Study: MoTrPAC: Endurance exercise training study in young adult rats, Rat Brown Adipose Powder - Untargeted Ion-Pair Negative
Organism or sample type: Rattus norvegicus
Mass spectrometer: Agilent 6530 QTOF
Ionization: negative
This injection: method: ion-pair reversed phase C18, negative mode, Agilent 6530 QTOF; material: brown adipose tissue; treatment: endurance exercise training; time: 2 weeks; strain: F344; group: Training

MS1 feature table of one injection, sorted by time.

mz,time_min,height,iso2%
447.061,5.17,4.4e3,-
529.925,5.17,4.1e3,-
525.006,5.17,3.6e3,-
517.141,5.17,3.1e3,-
982.998,5.19,8.5e3,-
1062.020,5.19,6.6e3,-
1122.959,5.19,5.8e3,-
1035.937,5.19,4.4e3,-
449.918,5.19,2.5e3,-
1155.978,5.20,6.2e3,-
462.926,5.20,2.4e3,-
576.941,5.20,2.2e3,-
464.919,5.25,2.1e3,-
412.934,5.27,2.6e3,-
579.969,5.27,2.3e3,-
543.021,5.29,5.5e3,-
557.986,5.29,4.2e3,-
560.993,5.29,3.3e3,-
545.977,5.29,2.5e3,-
467.035,5.30,8.8e3,-
891.113,5.30,8.1e3,14
913.094,5.30,3.5e3,-
251.974,5.30,3.4e3,-
216.854,5.30,3.2e3,-
549.040,5.30,3.1e3,-
566.960,5.30,2.3e3,-
544.979,5.32,7.2e3,-
625.025,5.32,2.4e3,-
367.916,5.34,3.6e3,-
679.194,5.35,1.0e4,-
455.995,5.35,2.8e3,-
779.118,5.37,5.0e3,-
249.978,5.39,7.0e3,-
432.984,5.39,5.0e3,-
415.063,5.39,4.9e3,-
189.957,5.39,3.7e3,-
667.125,5.39,2.8e3,-
353.963,5.39,2.3e3,-
472.978,5.40,2.1e3,-
332.975,5.42,2.5e3,-
